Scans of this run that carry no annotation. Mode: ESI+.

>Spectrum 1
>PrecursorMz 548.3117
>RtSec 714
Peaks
546.324;10000
546.216;9913
545.184;6640
481.100;5260
445.306;5174
284.201;4916
105.035;4743
196.213;4743
543.533;4312
462.816;4225
END

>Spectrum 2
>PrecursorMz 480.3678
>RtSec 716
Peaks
462.470;10000
318.769;7161
404.443;6714
478.807;6714
317.218;6567
408.294;6567
257.296;6120
465.471;6120
478.397;5967
477.958;5820
END

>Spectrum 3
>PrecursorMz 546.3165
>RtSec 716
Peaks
543.397;10000
262.254;7402
543.434;6250
544.536;5864
226.948;5479
475.190;5190
277.147;4807
300.168;4807
106.952;4326
444.453;4326
END

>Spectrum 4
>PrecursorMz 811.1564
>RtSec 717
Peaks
583.052;10000
555.031;6820
556.036;3522
584.059;3157
270.894;2405
557.026;1859
674.336;1396
809.265;1311
585.054;1268
328.917;1149
END

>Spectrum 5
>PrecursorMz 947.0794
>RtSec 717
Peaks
811.185;10000
812.185;6699
226.877;2837
944.332;2415
811.259;1891
711.227;1670
494.388;1469
945.212;1469
943.348;1449
879.152;1428
END

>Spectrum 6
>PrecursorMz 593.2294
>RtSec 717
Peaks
590.360;10000
492.384;8001
267.717;6374
227.870;6126
525.101;5999
590.176;5999
302.102;5752
338.057;5752
562.668;5501
306.225;5374
END

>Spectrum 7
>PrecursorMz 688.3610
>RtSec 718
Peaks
686.565;10000
685.199;7046
686.218;6193
686.366;4404
622.206;3411
670.389;2244
620.221;2159
685.328;2131
247.743;1875
685.301;1733
END

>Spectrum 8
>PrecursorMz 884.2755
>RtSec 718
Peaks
812.192;10000
784.234;7595
882.295;6681
881.333;5480
782.239;5038
880.154;5013
814.205;4071
783.236;3785
500.349;3576
785.231;3420
END

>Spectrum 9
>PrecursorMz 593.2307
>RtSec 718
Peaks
226.868;10000
526.110;9831
589.328;9831
580.709;9330
479.798;8999
296.235;7998
423.132;7998
304.036;7664
456.084;7498
348.152;6998
END

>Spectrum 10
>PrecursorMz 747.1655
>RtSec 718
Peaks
709.139;10000
744.411;9742
745.420;7126
643.350;6538
710.141;5754
745.318;4706
534.080;4314
622.339;4118
744.352;4118
718.158;4053
END

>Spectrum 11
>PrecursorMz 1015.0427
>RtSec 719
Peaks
811.186;10000
813.185;2810
812.185;2744
879.158;2201
880.164;1852
1013.400;1830
1013.306;1569
226.872;1263
500.346;1263
956.432;1155
END

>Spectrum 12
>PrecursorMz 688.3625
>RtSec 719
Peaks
686.220;10000
686.570;7924
685.209;5917
621.212;4747
620.217;3043
686.381;2976
226.870;2073
684.370;2040
313.065;1972
522.413;1972
END

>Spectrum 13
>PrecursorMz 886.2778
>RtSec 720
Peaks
884.312;10000
882.303;4072
785.250;3728
782.244;3264
784.242;2426
500.347;2335
883.307;2216
215.890;2021
783.250;1871
883.412;1752
END

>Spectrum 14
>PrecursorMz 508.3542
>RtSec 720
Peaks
256.180;10000
284.200;10000
256.209;8290
142.114;5583
386.669;4414
317.988;4323
271.236;4233
492.233;4233
261.025;4145
268.217;4054
END

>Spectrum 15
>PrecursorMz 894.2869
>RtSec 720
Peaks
892.310;10000
891.295;4189
201.096;4134
244.918;4083
213.889;3925
769.233;3925
635.414;3193
794.901;3037
890.498;2931
246.150;2880
END

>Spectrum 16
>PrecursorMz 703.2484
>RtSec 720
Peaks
430.770;10000
591.187;7142
226.875;5221
701.157;4581
361.197;4531
701.384;3743
158.907;3597
669.234;3548
562.281;3498
699.241;3251
END

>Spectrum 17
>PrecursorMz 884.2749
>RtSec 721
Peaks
881.997;10000
811.921;8540
812.914;8292
781.981;6652
880.860;5820
879.863;5644
783.977;5316
784.975;5164
782.972;3806
753.962;3704
END

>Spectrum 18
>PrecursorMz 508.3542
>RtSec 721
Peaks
370.910;10000
284.103;9387
256.091;9140
418.958;6917
308.093;6669
434.964;6669
506.539;6669
373.023;5802
437.938;5557
505.989;5557
END

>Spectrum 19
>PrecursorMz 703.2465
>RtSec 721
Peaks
478.941;10000
636.978;8314
590.990;7704
226.797;7502
699.988;6962
699.010;6150
362.685;5472
700.926;5408
700.049;5270
701.091;4393
END

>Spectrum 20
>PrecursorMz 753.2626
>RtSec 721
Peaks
496.972;10000
710.896;6999
708.897;6574
689.163;4930
688.156;4508
751.146;4414
711.896;3332
750.977;3193
709.898;2817
653.958;2629
END

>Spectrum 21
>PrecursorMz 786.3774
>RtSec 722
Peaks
563.083;10000
564.080;5786
784.148;3955
684.104;2893
353.027;2747
784.039;2747
325.014;2673
782.896;2527
550.875;2454
335.046;2051
END

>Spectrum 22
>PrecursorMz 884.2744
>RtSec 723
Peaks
784.245;10000
812.189;9934
882.298;8834
783.242;7984
785.248;5647
813.186;5047
528.366;4669
881.319;4322
782.243;4228
881.149;4101
END

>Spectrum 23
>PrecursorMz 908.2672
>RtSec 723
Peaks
808.251;10000
782.233;8162
526.353;5480
822.254;4803
784.249;4760
904.380;4520
213.890;4201
500.349;4081
486.344;3762
864.269;3721
END

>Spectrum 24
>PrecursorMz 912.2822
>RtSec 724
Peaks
910.313;10000
822.260;3701
526.353;3064
226.876;2957
213.891;2874
810.256;2489
242.911;2426
216.895;2405
908.304;2405
811.247;2383
END

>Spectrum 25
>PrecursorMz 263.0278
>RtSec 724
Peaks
261.043;10000
242.796;862
149.903;628
260.918;628
END

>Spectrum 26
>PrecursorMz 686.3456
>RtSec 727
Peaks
684.211;10000
683.199;9868
133.059;7200
522.902;7068
185.076;6667
621.204;6535
684.338;6535
249.054;6265
444.298;5864
293.079;5732
END

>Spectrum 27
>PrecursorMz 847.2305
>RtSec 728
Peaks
779.030;10000
780.033;4065
844.126;1370
781.038;1361
522.966;1151
844.030;1014
843.020;886
496.969;831
844.984;721
782.036;676
END

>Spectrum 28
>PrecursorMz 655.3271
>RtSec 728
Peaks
104.999;10000
587.150;10000
653.037;8710
317.949;7903
652.109;7581
435.099;7419
515.273;6935
308.087;6774
302.976;6613
433.929;6452
END

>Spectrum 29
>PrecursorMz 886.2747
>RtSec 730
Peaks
884.005;10000
753.036;5732
500.174;4941
881.986;4504
754.040;4246
781.976;4067
240.819;3533
783.972;3193
784.962;2957
882.992;2876
END

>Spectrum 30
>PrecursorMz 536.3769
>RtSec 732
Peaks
284.103;10000
282.090;7470
532.982;7362
533.462;5493
198.840;5385
379.864;5385
474.876;5385
533.200;5385
266.098;4943
475.682;4723
END

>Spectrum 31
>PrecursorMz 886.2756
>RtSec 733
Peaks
884.305;10000
784.241;3240
782.255;2241
213.892;2203
882.297;2165
779.296;2049
883.303;2024
756.216;1499
472.329;1357
698.224;1306
END

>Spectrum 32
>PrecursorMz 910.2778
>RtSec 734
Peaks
779.564;10000
780.563;3333
908.609;3005
825.539;1333
907.601;1138
526.521;1058
824.532;1013
785.502;933
614.337;925
823.529;906
END

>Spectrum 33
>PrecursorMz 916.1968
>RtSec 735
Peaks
779.561;10000
780.566;6035
781.562;2017
912.621;1790
914.639;1562
523.322;1492
213.964;1030
913.629;1023
810.512;810
529.552;767
END

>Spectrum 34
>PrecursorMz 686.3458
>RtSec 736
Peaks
684.207;10000
683.388;7891
444.304;7820
683.210;7743
684.345;7370
683.337;5264
489.136;4511
146.020;4061
182.194;3833
418.956;3833
END

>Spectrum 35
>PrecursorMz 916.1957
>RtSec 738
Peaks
779.037;10000
780.038;4517
913.007;2634
914.019;2463
912.005;1737
522.960;1497
781.035;1479
913.131;916
213.818;898
824.971;829
END

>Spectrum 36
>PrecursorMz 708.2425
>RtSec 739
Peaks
494.928;10000
663.002;5552
663.999;4922
550.953;4192
438.905;3752
495.932;3735
706.006;1555
606.975;1459
607.972;1089
551.956;1028
END

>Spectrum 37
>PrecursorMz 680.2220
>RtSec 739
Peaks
663.001;10000
494.931;8169
438.902;3789
550.954;3264
664.005;3196
495.931;1581
665.003;1570
551.957;1467
606.974;1251
607.987;1092
END

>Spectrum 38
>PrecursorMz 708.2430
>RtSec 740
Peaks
663.001;10000
494.930;5029
664.003;4463
495.931;2877
550.954;2849
438.903;1802
706.004;1791
705.667;1521
704.997;1461
706.336;1071
END

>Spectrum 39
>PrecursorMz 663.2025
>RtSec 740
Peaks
494.926;10000
438.905;7090
606.977;6519
495.932;4991
439.909;3440
660.997;2306
550.953;2271
660.154;2152
383.880;1962
607.978;1652
END

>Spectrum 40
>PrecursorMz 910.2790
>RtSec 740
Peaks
779.034;10000
907.991;7922
500.188;5685
907.005;5487
809.965;5410
244.932;5099
821.991;5059
781.979;4587
241.827;4078
240.823;3882
END

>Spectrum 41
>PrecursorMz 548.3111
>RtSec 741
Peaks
546.000;10000
546.134;8487
545.087;7073
545.002;6870
123.035;5557
164.978;5455
307.763;5252
324.991;5052
546.491;4951
256.076;4849
END

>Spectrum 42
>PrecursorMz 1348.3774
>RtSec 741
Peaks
684.970;10000
685.971;4983
686.972;1666
687.974;373
685.179;342
838.056;295
685.446;279
688.971;255
276.836;247
725.962;236
END

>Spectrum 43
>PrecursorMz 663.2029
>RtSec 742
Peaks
494.929;10000
438.904;5601
495.934;4157
439.901;3595
606.977;3420
607.979;3001
550.955;2135
440.912;1830
661.016;1766
382.879;1717
END

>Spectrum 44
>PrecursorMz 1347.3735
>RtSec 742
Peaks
684.969;10000
685.973;6074
686.973;938
566.510;345
725.963;340
663.996;335
687.971;306
683.957;273
503.332;263
686.119;244
END

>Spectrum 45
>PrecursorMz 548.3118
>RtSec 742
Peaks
544.996;10000
546.130;9650
504.725;4562
546.182;4562
104.999;4387
277.009;4387
534.180;4387
264.081;4208
444.158;4121
109.031;3860
END

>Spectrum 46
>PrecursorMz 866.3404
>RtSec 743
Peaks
864.061;10000
861.959;7963
566.528;5602
207.991;5348
863.987;5286
608.202;4839
863.151;4839
201.007;4711
862.985;4012
505.999;3565
END

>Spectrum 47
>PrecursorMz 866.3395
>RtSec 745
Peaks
864.354;10000
864.420;6596
686.223;6165
864.263;4758
216.898;4649
226.877;4380
624.389;4271
863.274;3838
852.232;3622
200.167;3513
END

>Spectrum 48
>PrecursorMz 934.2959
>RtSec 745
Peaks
866.364;10000
867.375;6187
934.306;2791
868.373;1714
865.361;1681
932.309;1664
270.989;1512
808.254;1378
566.365;1277
214.898;1244
END

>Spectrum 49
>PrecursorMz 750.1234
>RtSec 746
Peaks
709.138;10000
710.143;5659
711.137;3596
712.136;2449
746.588;1720
748.428;729
747.602;688
747.432;663
226.878;655
497.132;655
END

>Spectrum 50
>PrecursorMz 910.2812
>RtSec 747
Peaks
809.972;10000
781.967;9260
907.998;7274
779.036;7027
821.978;6735
823.983;6447
782.966;6036
430.147;5082
907.002;5000
528.187;4794
END

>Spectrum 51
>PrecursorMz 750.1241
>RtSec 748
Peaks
708.899;10000
710.897;6328
709.902;4421
711.902;2089
748.118;894
746.344;875
712.890;757
494.221;563
632.001;563
495.234;544
END

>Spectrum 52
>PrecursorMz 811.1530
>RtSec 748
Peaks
146.018;10000
808.015;3343
808.131;3043
582.855;2982
808.990;2560
118.042;2109
809.204;2078
809.106;2018
260.049;1808
583.860;1808
END

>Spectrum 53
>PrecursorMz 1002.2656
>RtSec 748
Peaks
866.078;10000
867.083;4836
868.099;1542
999.016;1227
997.819;1018
864.055;988
1000.034;958
226.805;883
999.060;883
663.422;853
END

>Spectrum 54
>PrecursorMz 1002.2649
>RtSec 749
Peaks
866.073;10000
867.075;3230
466.216;2000
868.081;1688
226.802;1672
999.065;1344
1000.070;1344
1000.023;1246
998.037;1000
889.088;967
END

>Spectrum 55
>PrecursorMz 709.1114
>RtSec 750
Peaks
705.999;10000
705.663;9961
706.333;6982
663.001;4443
706.663;4255
664.005;3098
705.331;2749
705.002;1880
707.010;1798
494.925;1694
END

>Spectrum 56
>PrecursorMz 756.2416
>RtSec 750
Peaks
753.038;10000
710.895;5981
754.038;5815
711.895;4246
712.899;4011
752.069;1149
752.896;1046
709.903;739
754.150;728
752.162;707
END

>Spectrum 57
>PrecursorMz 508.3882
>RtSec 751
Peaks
506.217;10000
370.915;9149
254.848;7685
226.795;7320
302.719;6099
256.092;5491
415.509;5491
164.149;5243
504.938;5122
169.972;5000
END

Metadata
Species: Cyanobacteria
Instrument: maXis
Preparation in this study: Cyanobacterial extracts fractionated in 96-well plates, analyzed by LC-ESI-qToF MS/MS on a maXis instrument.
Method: LC-ESI-qToF MS/MS, maXis
Dataset: Cyanobacteria
MassIVE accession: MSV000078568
